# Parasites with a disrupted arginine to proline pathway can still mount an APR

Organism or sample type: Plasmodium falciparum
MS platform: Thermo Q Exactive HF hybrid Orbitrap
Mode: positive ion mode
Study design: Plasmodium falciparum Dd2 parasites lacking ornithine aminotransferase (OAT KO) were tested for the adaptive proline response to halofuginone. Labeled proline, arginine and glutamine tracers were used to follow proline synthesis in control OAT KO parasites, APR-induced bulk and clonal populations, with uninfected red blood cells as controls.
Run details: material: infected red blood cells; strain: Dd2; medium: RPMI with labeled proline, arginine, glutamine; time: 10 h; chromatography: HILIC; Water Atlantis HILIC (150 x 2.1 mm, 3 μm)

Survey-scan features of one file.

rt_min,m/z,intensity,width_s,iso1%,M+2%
0.44,214.089,1.3e8,1,11,5
0.44,123.079,1.7e7,1,7,-
0.44,158.027,1.4e7,1,-,-
0.48,214.089,9.2e7,2,11,5
0.48,102.127,3.3e7,1,-,-
0.48,158.027,8.2e6,2,6,5
0.48,186.221,5.4e6,2,13,1
0.49,74.096,4.2e7,1,-,-
0.49,198.185,4.5e6,2,13,1
0.49,124.087,4.1e6,2,-,-
0.50,74.096,4.4e7,2,0,-
0.51,74.096,4.5e7,1,0,-
0.51,102.128,4.2e7,2,0,-
0.52,74.096,4.5e7,1,-,-
0.53,74.096,4.6e7,1,-,-
0.53,201.232,7.4e6,3,-,-
0.55,74.096,4.7e7,2,0,-
0.55,124.087,4.8e6,2,-,-
0.55,74.096,4.5e7,2,0,-
0.55,102.128,5.0e7,1,7,-
0.55,201.232,8.8e6,4,11,-
0.57,74.096,4.6e7,3,-,-
0.58,102.128,5.0e7,2,-,-
0.60,124.087,5.5e6,1,6,-
0.62,102.128,4.8e7,3,6,-
0.62,74.096,4.4e7,2,-,-
0.63,124.087,6.1e6,4,-,-
0.64,74.096,4.2e7,2,-,-
0.64,74.096,4.2e7,2,-,-
0.65,102.128,4.0e7,1,7,-
0.66,201.232,5.3e6,10,14,-
0.67,102.128,4.3e7,2,0,-
0.68,74.096,4.3e7,2,4,-
0.69,124.087,6.3e6,2,-,-
0.70,74.096,3.9e7,2,0,-
0.71,124.087,6.3e6,2,-,-
0.73,102.128,3.8e7,1,7,-
0.74,102.128,3.5e7,2,-,-
0.76,74.096,3.5e7,2,0,-
0.77,102.128,3.4e7,1,0,-
0.78,102.128,3.6e7,4,7,-
0.81,124.087,7.5e6,2,-,-
0.85,74.096,3.0e7,2,-,-
0.85,74.096,3.1e7,1,-,-
0.86,102.128,3.0e7,2,7,-
0.87,124.087,7.8e6,1,7,-
0.87,102.128,2.9e7,2,7,-
0.88,74.096,3.0e7,2,-,-
0.88,124.087,8.4e6,3,-,-
0.88,74.096,2.8e7,1,-,-
0.91,102.128,2.8e7,4,0,-
0.92,124.087,9.9e6,3,-,-
0.93,74.096,2.7e7,3,-,-
0.94,124.087,9.2e6,1,-,-
0.96,102.128,2.6e7,2,-,-
0.96,74.096,2.4e7,3,5,-
0.98,124.087,1.1e7,2,-,-
1.00,102.128,2.3e7,1,-,-
1.01,102.128,2.4e7,2,-,-
1.01,74.096,2.2e7,2,-,-
1.02,102.128,2.3e7,1,-,-
1.03,102.128,2.1e7,2,-,-
1.05,102.128,2.1e7,1,-,-
1.05,124.087,1.3e7,2,-,-
1.07,102.128,2.1e7,1,7,-
1.08,74.096,1.9e7,2,4,-
1.10,102.128,1.9e7,1,7,-
1.12,124.087,1.4e7,3,-,-
1.12,74.096,1.8e7,2,4,-
1.14,102.128,1.9e7,4,-,-
1.14,296.045,6.0e6,8,-,-
1.18,124.087,1.5e7,2,0,-
1.19,74.096,1.4e7,1,-,-
1.19,124.087,1.3e7,1,-,-
1.21,74.096,1.3e7,4,-,-
1.21,102.128,1.5e7,1,7,-
1.23,102.128,1.6e7,2,-,-
1.25,102.128,1.4e7,1,-,-
1.25,74.096,1.0e7,1,0,-
1.26,102.128,1.5e7,3,-,-
1.26,74.096,1.1e7,4,0,-
1.29,102.128,1.3e7,1,0,-
1.32,124.087,1.8e7,5,-,-
1.32,74.096,8.8e6,2,-,-
1.32,296.045,8.3e6,8,5,-
1.34,102.128,1.2e7,3,6,-
1.36,74.096,7.5e6,2,-,-
1.38,124.087,1.9e7,1,-,-
1.38,74.096,6.0e6,3,5,-
1.39,102.128,1.0e7,1,-,-
1.40,102.128,1.0e7,3,7,-
1.41,296.045,6.2e6,5,-,-
1.42,124.087,2.0e7,2,6,-
1.44,124.087,2.1e7,3,7,-
1.44,74.096,4.8e6,2,-,-
1.44,198.185,4.1e6,2,-,-
1.45,102.128,8.4e6,1,-,-
1.45,74.096,4.5e6,2,-,-
1.46,102.128,7.8e6,1,-,-
1.48,124.087,2.1e7,1,7,-
1.48,102.128,6.5e6,2,8,-
1.51,124.087,2.2e7,4,-,-
1.52,124.087,2.3e7,2,-,-
1.52,198.185,4.5e6,9,14,-
1.55,124.087,2.3e7,4,7,-
1.60,124.087,2.2e7,1,-,-
1.61,124.087,2.1e7,1,-,-
1.61,214.089,1.2e7,1,-,-
1.62,124.087,2.1e7,1,7,-
1.64,214.089,1.3e7,1,-,-
1.66,214.089,1.3e7,2,-,-
1.69,214.089,1.1e7,3,-,-
1.71,124.087,2.2e7,3,-,-
1.72,654.331,1.3e7,5,35,7
1.72,637.304,8.0e6,4,37,8
1.73,391.283,6.3e6,5,27,-
1.75,124.087,1.9e7,1,-,-
1.76,214.089,1.1e7,2,-,-
1.77,420.331,5.2e6,4,25,3
1.80,124.087,2.0e7,1,-,-
1.80,214.089,1.2e7,2,-,-
1.81,531.407,5.0e6,3,31,6
1.82,685.622,1.2e7,3,51,11
1.83,124.087,1.9e7,1,-,-
1.85,369.351,8.4e6,3,29,4
1.86,214.089,1.1e7,4,-,-
1.89,124.087,1.8e7,1,-,-
1.89,214.089,1.1e7,3,-,-
1.90,701.617,4.2e7,3,49,12
1.90,124.087,2.0e7,2,-,-
1.90,648.628,4.4e6,3,47,10
1.91,267.171,5.1e6,3,14,-
1.94,124.087,2.1e7,1,-,-
1.96,119.086,6.1e6,1,14,-
1.97,399.250,2.6e7,3,20,2
1.97,135.080,4.8e6,1,14,-
1.97,665.654,4.2e6,3,48,-
1.98,415.210,1.8e8,3,28,4
1.98,432.237,1.0e8,3,26,4
1.98,460.268,3.9e7,4,29,4
1.98,124.087,2.1e7,2,-,-
1.98,281.138,8.7e6,3,17,-
1.98,198.185,4.2e6,12,-,-
1.99,119.086,2.5e7,2,9,-
2.00,338.341,1.4e7,3,25,3
2.00,226.180,4.5e6,3,14,-
2.01,387.192,4.6e6,3,21,-
2.03,124.087,2.3e7,4,-,-
2.04,214.089,1.4e7,9,-,-
2.05,265.003,6.1e7,4,3,-
2.05,124.087,2.3e7,2,-,-
2.06,279.018,6.2e6,3,5,-
2.07,158.154,7.2e6,2,10,-
2.08,681.648,1.4e7,2,46,10
2.09,355.062,2.2e7,2,20,4
2.09,228.195,1.5e7,2,14,-
2.09,198.185,1.1e7,2,12,5
2.09,199.180,4.8e6,2,12,-
2.10,226.180,1.2e7,1,13,-
2.10,244.190,9.7e6,1,14,-
2.10,163.133,6.1e6,2,7,3
2.14,124.087,1.3e7,1,-,-
2.14,198.185,4.2e6,3,-,-
2.14,214.089,2.3e7,6,-,-
2.16,124.087,1.5e7,4,-,-
2.16,186.221,9.5e6,11,13,1
2.21,214.089,1.5e7,1,-,-
2.23,124.087,1.6e7,2,-,-
2.24,214.089,1.3e7,3,-,-
2.26,124.087,1.9e7,2,-,-
2.29,124.087,2.0e7,1,-,-
2.29,198.185,4.2e6,2,-,-
2.29,124.087,1.9e7,2,-,-
2.29,214.089,1.3e7,2,-,-
2.32,214.089,1.5e7,3,-,-
2.33,124.087,2.1e7,3,-,-
2.33,198.185,4.1e6,3,-,-
2.38,198.185,4.3e6,7,-,-
2.43,124.087,2.5e7,6,-,-
2.44,124.087,2.5e7,2,7,-
2.47,124.087,2.4e7,4,-,-
2.49,228.195,5.8e6,2,13,1
2.52,198.185,7.1e6,2,1,1
2.53,214.089,1.2e7,3,-,-
2.57,124.087,2.3e7,3,-,-
2.58,214.089,1.2e7,3,-,-
2.59,124.087,2.2e7,2,-,-
2.59,214.089,1.5e7,2,-,-
2.61,124.087,2.4e7,1,7,-
2.61,198.185,4.1e6,2,-,-
2.62,214.089,1.2e7,2,-,-
2.66,214.089,1.4e7,4,-,-
2.73,124.087,2.4e7,2,-,-
2.73,214.089,1.2e7,1,-,-
2.74,124.087,2.4e7,2,7,-
2.77,124.087,2.5e7,3,-,-
2.77,214.089,1.4e7,2,-,-
2.78,124.087,2.4e7,1,-,-
2.80,214.089,1.2e7,1,-,-
2.81,124.087,2.4e7,2,7,-
2.82,124.087,2.4e7,1,-,-
2.85,214.089,1.3e7,5,-,-
2.89,124.087,2.1e7,7,-,-
2.93,651.144,4.7e6,12,-,-
2.94,616.175,6.5e7,18,40,8
2.94,669.179,4.5e7,19,41,30
2.94,214.089,1.3e7,8,-,-
2.94,652.151,1.1e7,19,34,27
3.00,124.087,2.3e7,2,7,-
3.03,214.089,1.3e7,2,-,-
3.03,124.087,2.3e7,2,-,-
3.05,124.087,2.4e7,2,-,-
3.12,186.221,5.0e6,11,-,-
3.13,124.087,2.4e7,6,-,-
3.14,214.089,1.5e7,5,-,-
3.18,124.087,2.4e7,1,-,-
3.23,124.087,2.4e7,3,-,-
3.23,186.221,5.5e6,5,-,-
3.25,214.089,1.3e7,6,-,-
3.28,124.087,2.4e7,3,-,-
3.31,214.089,1.4e7,5,-,-
3.35,124.087,2.4e7,3,-,-
3.36,186.221,6.4e6,9,11,-
3.37,124.087,2.4e7,2,7,-
3.38,124.087,2.3e7,1,-,-
3.42,124.087,2.2e7,2,0,-
3.43,114.091,6.6e6,1,7,-
3.44,124.087,1.9e7,2,-,-
3.44,214.089,1.4e7,5,-,-
3.44,114.091,9.9e6,1,5,-
3.46,114.091,1.3e7,1,-,-
3.47,124.087,1.7e7,5,-,-
3.48,114.091,2.0e7,1,0,-
3.50,114.091,2.9e7,3,-,-
3.51,214.089,1.4e7,9,-,-
3.55,114.091,3.3e7,2,-,-
3.59,114.091,4.0e7,3,-,-
3.65,114.091,4.6e7,3,7,-
3.65,124.087,1.0e7,1,6,-
3.68,114.091,4.2e7,3,0,-
3.73,114.091,3.6e7,3,-,-
3.74,186.221,9.2e6,23,-,-
3.76,114.091,3.3e7,1,-,-
3.77,114.091,3.3e7,2,-,-
3.77,124.087,1.9e7,5,-,-
3.79,114.091,2.4e7,1,-,-
3.83,124.087,2.1e7,4,-,-
3.83,186.221,1.1e7,5,12,-
3.85,124.087,1.9e7,1,7,-
3.85,114.091,7.6e6,2,7,-
3.87,124.087,2.1e7,4,7,-
3.94,124.087,2.1e7,2,-,-
3.97,124.087,2.0e7,3,-,-
3.98,214.089,1.5e7,30,-,-
4.02,151.096,4.8e6,9,-,-
4.04,124.087,1.8e7,3,-,-
4.06,186.221,1.7e7,14,13,-
4.08,124.087,1.9e7,2,-,-
4.11,151.096,4.9e6,2,7,-
4.11,124.087,1.9e7,2,-,-
4.13,151.096,4.6e6,4,-,-
4.14,124.087,1.8e7,3,-,-
4.15,186.221,2.2e7,5,-,-
4.15,121.040,4.8e6,2,7,-
4.16,214.089,1.3e7,2,-,-
4.17,139.050,8.4e6,4,-,-
4.18,121.040,5.7e6,1,6,-
4.18,124.087,1.8e7,3,-,-
4.18,214.089,1.7e7,1,-,-
4.20,139.050,9.7e6,3,-,-
4.21,214.089,1.4e7,2,-,-
4.22,186.221,2.6e7,4,-,-
4.22,139.050,1.1e7,2,7,1
4.22,121.040,6.3e6,2,7,-
4.23,124.087,1.7e7,1,-,-
4.24,124.087,1.8e7,3,-,-
4.24,121.040,6.9e6,3,-,-
4.25,139.050,8.8e6,1,-,-
4.28,214.089,1.5e7,3,-,-
4.29,121.040,5.1e6,4,-,-
4.30,186.221,3.5e7,4,-,-
4.34,124.087,1.7e7,2,-,-
4.39,124.087,1.7e7,3,-,-
4.41,195.123,8.4e6,14,0,-
4.43,124.087,1.6e7,4,7,-
4.47,186.221,5.8e7,11,-,-
4.50,124.087,1.5e7,3,-,-
4.51,124.087,1.4e7,1,-,-
4.53,124.087,1.4e7,2,-,-
4.53,186.221,6.3e7,3,0,-
4.55,124.087,1.3e7,3,-,-
4.59,214.089,2.5e7,19,-,-
4.61,124.087,1.2e7,2,7,-
4.62,139.050,7.0e6,2,-,-
4.63,124.087,1.1e7,1,-,-
4.64,214.089,2.9e7,13,11,4
4.64,139.050,1.1e7,2,-,-
4.69,124.087,9.9e6,2,-,-
4.70,139.050,1.5e7,3,6,1
4.74,388.393,6.1e6,2,29,4
4.77,360.361,3.4e8,2,27,4
4.79,332.330,3.5e8,2,25,3
4.80,124.087,8.0e6,3,-,-
4.82,186.221,1.4e8,3,-,-
4.82,130.159,5.1e6,2,-,-
4.84,186.221,1.7e8,2,13,1
4.84,214.089,2.7e7,8,-,-
4.84,124.087,6.6e6,3,-,-
4.84,130.159,5.7e6,1,-,-
4.88,316.320,1.1e7,7,20,2
4.89,239.148,4.9e6,7,11,2
4.89,288.289,4.4e7,7,19,1
4.89,130.159,7.3e6,3,0,-
4.89,124.087,6.1e6,2,-,-
4.91,130.159,7.4e6,3,0,1
4.94,124.087,5.3e6,3,-,-
4.96,137.046,1.9e7,3,-,-
4.98,214.089,2.6e7,11,-,-
5.00,137.046,2.6e7,3,6,-
5.01,137.046,2.9e7,2,6,-
5.02,124.087,4.1e6,1,-,-
5.04,137.046,3.0e7,4,-,-
5.12,124.087,5.9e6,4,6,-
5.15,577.518,1.9e7,3,42,8
5.15,603.534,1.8e7,3,42,-
5.15,601.518,9.7e6,3,42,-
5.15,575.502,7.4e6,3,39,-
5.15,599.503,4.4e6,3,41,-
5.15,605.550,4.7e6,3,50,10
5.21,137.046,4.5e6,2,-,-
5.21,124.087,5.1e6,4,-,-
5.27,300.201,4.8e6,8,13,-
5.35,227.175,6.9e6,3,12,1
5.35,124.087,4.7e6,2,-,-
5.42,198.185,4.1e6,6,-,-
5.43,124.087,4.6e6,4,-,-
5.46,124.087,4.1e6,1,-,-
5.47,124.087,4.3e6,3,-,-
5.53,214.089,2.6e7,28,-,-
5.54,152.057,6.6e6,1,6,-
5.56,198.185,4.1e6,3,-,-
5.56,152.057,9.0e6,2,-,-
5.56,752.556,7.7e6,4,50,12
5.60,152.056,1.2e7,4,6,-
5.60,344.227,7.7e6,7,14,2
5.60,768.552,6.1e6,4,52,13
5.63,214.089,2.4e7,6,-,-
5.63,766.536,6.0e6,5,46,-
5.64,740.521,8.8e6,4,48,-
5.64,388.393,8.7e6,4,26,4
5.66,90.089,5.6e6,3,-,-
5.67,744.552,7.4e6,3,52,-
5.67,742.537,5.2e6,3,-,-
5.68,360.361,6.6e8,5,27,3
5.68,83.081,5.9e6,2,-,-
5.68,90.090,4.5e6,4,-,-
5.69,332.320,1.2e7,2,19,-
5.69,90.089,7.2e6,2,-,-
5.70,83.081,8.5e6,1,-,-
5.71,718.536,1.8e7,3,42,11
5.71,716.520,9.6e6,4,42,-
5.71,91.053,5.9e6,2,-,-
5.71,91.054,7.0e6,3,10,-
5.73,332.330,1.6e9,5,25,3
5.73,83.081,1.4e7,5,-,-
5.73,83.082,1.0e7,5,-,-
5.77,304.299,4.6e8,5,24,3
5.77,76.073,4.1e6,4,-,-
5.81,214.089,2.1e7,2,-,-
5.81,186.222,1.8e7,2,-,-
5.81,374.341,7.4e6,6,29,3
5.81,198.185,4.4e6,12,-,-
5.83,186.221,2.8e7,3,14,1
5.84,198.185,4.2e6,4,-,-
5.84,368.424,5.7e6,5,27,4
5.87,346.309,2.7e7,6,26,2
5.87,388.253,6.3e6,6,19,3
5.87,286.310,4.2e6,5,20,-
5.91,328.356,5.3e6,5,22,3
5.91,198.185,4.3e6,3,-,-
5.92,376.356,1.0e7,10,28,3
5.93,300.325,4.2e6,2,-,-
5.93,258.278,5.9e6,5,16,2
5.95,198.185,4.4e6,3,-,-
5.96,348.289,8.7e6,5,24,2
5.97,318.278,4.6e7,5,24,2
5.97,348.325,3.2e7,7,25,3
5.97,300.325,6.5e6,4,20,2
5.97,289.292,4.2e6,7,8,-
6.01,334.273,2.0e7,5,23,2
6.01,230.247,7.6e6,4,-,-
6.03,186.221,5.8e7,6,0,1
6.03,187.225,7.6e6,6,7,-
6.03,360.289,6.3e6,11,-,-
6.03,316.320,5.6e6,6,20,-
6.03,130.159,4.7e6,3,-,-
6.04,230.247,5.8e6,2,-,-
6.04,198.185,4.4e6,1,-,-
6.06,130.159,1.1e7,2,7,-
6.07,320.258,3.3e7,5,23,2
